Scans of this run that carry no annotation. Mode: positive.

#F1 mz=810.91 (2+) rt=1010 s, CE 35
strong (>30%): 736.60 680.08
medium (5-30%): 1221.63 1165.61 1164.52 1065.58 788.69 787.87 737.44 722.66

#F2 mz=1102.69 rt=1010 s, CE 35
strong (>30%): 1084.67 666.29 665.33
medium (5-30%): 1083.70 1044.31 648.26 647.28 486.35 485.39 339.20

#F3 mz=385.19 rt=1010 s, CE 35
strong (>30%): 349.04 223.20
medium (5-30%): 367.26 331.25 289.13 205.06 183.12 145.08
weak (<5%): 241.29

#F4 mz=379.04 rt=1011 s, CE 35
strong (>30%): 311.02 310.14

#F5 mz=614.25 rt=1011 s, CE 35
strong (>30%): 599.34 596.21 567.49 559.42 452.39 450.58 449.90 415.23 400.18 367.46

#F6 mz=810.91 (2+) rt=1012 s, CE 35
strong (>30%): 736.61 680.09
medium (5-30%): 1165.58 1164.58 793.29 788.49 787.85 737.47 722.58 666.12

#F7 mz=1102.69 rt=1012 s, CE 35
strong (>30%): 1084.71 1044.48 666.38 665.30 648.35
medium (5-30%): 647.38 608.44 607.40 486.30 485.27

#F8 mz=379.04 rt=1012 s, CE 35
strong (>30%): 310.98
medium (5-30%): 309.95

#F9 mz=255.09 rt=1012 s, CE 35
strong (>30%): 202.10
medium (5-30%): 246.64 223.66 179.10
weak (<5%): 130.16

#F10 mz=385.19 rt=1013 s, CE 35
strong (>30%): 349.20 223.24
medium (5-30%): 367.23 289.13 241.20 205.18 183.15
weak (<5%): 145.15

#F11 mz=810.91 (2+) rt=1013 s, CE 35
strong (>30%): 737.07 736.30 680.13
medium (5-30%): 1221.73 1164.60 793.19 788.60 787.94 722.61 666.16

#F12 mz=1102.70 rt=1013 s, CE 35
strong (>30%): 1084.71 666.34 665.35 647.35
medium (5-30%): 1083.60 1044.42 892.33 648.38 486.32 485.37

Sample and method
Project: Comparison of leaf metabolites among spinach varieties 2
Accession: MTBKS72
